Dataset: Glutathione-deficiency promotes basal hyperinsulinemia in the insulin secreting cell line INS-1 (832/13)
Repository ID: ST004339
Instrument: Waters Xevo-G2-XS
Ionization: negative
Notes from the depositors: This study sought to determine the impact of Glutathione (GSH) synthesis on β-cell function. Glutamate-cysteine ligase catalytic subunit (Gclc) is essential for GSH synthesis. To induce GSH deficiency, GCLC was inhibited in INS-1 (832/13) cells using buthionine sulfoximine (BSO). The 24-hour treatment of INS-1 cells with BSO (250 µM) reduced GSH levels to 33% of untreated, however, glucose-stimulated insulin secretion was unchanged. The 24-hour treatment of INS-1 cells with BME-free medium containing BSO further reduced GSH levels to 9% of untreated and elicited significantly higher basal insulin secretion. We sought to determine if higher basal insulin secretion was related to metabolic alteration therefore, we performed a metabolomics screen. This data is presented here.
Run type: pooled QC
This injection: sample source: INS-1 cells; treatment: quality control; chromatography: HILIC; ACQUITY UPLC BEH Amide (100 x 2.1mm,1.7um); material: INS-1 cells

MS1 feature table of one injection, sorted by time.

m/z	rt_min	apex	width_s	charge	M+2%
1002.719	0.95	5.4e3	4	1	-
902.687	0.96	8.5e4	3	1	-
948.671	0.96	7.3e4	3	1	-
928.702	0.96	6.6e4	3	1	15
976.705	0.96	4.5e4	3	1	-
281.250	0.96	3.8e4	2	1	-
922.657	0.96	2.5e4	3	1	-
847.611	0.96	1.8e4	3	-	-
898.654	0.96	1.4e4	4	1	-
972.673	0.96	5.9e3	4	1	-
946.659	0.96	5.8e3	5	1	-
955.709	0.96	5.5e3	3	-	-
225.111	0.96	1.9e4	14	-	-
96.958	0.96	5.3e3	13	-	-
271.229	0.97	8.0e3	3	-	-
248.579	0.97	7.6e3	11	-	-
897.637	0.97	6.1e3	3	-	-
140.985	0.98	2.9e4	11	-	-
808.588	0.98	8.1e3	2	-	-
811.468	0.98	5.2e3	3	-	-
884.479	0.99	8.2e3	11	1	-
912.513	0.99	6.5e3	2	1	-
888.502	1.00	2.6e4	11	1	-
886.492	1.00	2.4e4	11	1	-
810.466	1.00	1.4e4	3	-	-
719.478	1.00	1.3e4	16	-	-
836.481	1.00	8.9e3	2	-	-
912.506	1.00	6.6e3	10	1	-
914.526	1.00	5.9e3	3	1	-
871.602	1.01	1.2e4	6	-	-
792.839	1.01	7.0e3	22	-	-
918.630	1.01	6.6e3	7	-	-
795.570	1.02	9.4e4	26	1	-
271.229	1.02	5.3e3	3	-	-
849.577	1.04	8.9e4	3	-	-
799.557	1.04	4.9e4	2	-	-
848.556	1.04	2.9e4	12	-	-
250.112	1.04	2.7e4	5	-	-
873.582	1.04	1.4e4	4	-	-
874.565	1.04	1.3e4	10	-	-
871.589	1.04	1.2e4	3	-	-
807.574	1.04	1.1e4	18	-	-
697.477	1.04	9.6e3	4	-	-
241.070	1.05	7.2e3	7	-	-
270.208	1.05	5.3e3	13	-	-
129.090	1.06	1.7e4	4	1	-
810.562	1.06	8.8e3	4	-	-
836.550	1.06	7.9e3	4	-	-
662.471	1.07	7.8e3	2	-	-
221.153	1.08	2.9e4	4	1	-
236.104	1.08	4.4e4	4	1	-
220.146	1.08	8.3e3	3	-	-
897.636	1.08	7.5e3	4	-	-
200.001	1.09	1.5e4	18	-	-
871.595	1.09	1.1e4	1	-	-
797.582	1.09	1.0e4	19	-	-
185.117	1.09	7.2e3	11	-	-
397.332	1.09	5.7e3	20	-	-
862.484	1.11	2.8e4	11	1	-
860.480	1.11	2.5e4	11	1	-
810.464	1.11	1.1e4	5	1	-
871.607	1.11	1.1e4	8	-	-
889.508	1.11	1.0e4	3	-	-
753.541	1.11	8.0e3	3	-	-
884.485	1.11	7.4e3	5	-	-
826.854	1.11	7.3e3	14	-	-
719.467	1.12	6.9e3	2	-	-
836.477	1.13	1.0e4	3	-	-
480.309	1.14	5.7e3	21	-	-
309.170	1.15	9.7e3	5	1	-
822.568	1.15	1.2e4	2	-	-
273.066	1.16	6.1e3	4	-	-
836.553	1.16	8.2e3	2	1	-
719.473	1.16	6.8e3	10	-	-
273.063	1.16	6.6e3	7	-	-
194.012	1.17	2.3e4	20	1	6
165.054	1.17	9.4e3	11	-	-
847.591	1.19	1.6e4	32	-	-
434.025	1.19	6.9e3	15	-	-
696.472	1.19	6.3e3	10	-	-
810.550	1.19	5.8e3	3	-	-
345.154	1.20	7.6e4	10	1	3
813.546	1.20	1.3e4	11	-	-
872.631	1.20	1.1e4	14	1	-
412.164	1.20	1.0e4	4	1	-
107.035	1.20	8.4e3	12	-	-
836.543	1.20	8.2e3	4	-	-
356.048	1.20	3.0e4	13	-	-
115.075	1.20	2.7e4	4	1	-
297.084	1.20	1.7e4	9	-	-
897.635	1.21	8.2e3	10	1	-
298.078	1.21	6.5e3	11	-	-
334.055	1.21	5.8e3	12	-	-
332.057	1.21	1.3e4	12	-	-
398.094	1.21	1.0e4	14	1	14
129.054	1.21	7.2e3	10	-	-
558.301	1.22	9.6e3	6	-	-
344.084	1.22	5.5e3	10	-	-
248.583	1.22	7.9e3	3	-	-
557.297	1.24	4.2e4	5	-	-
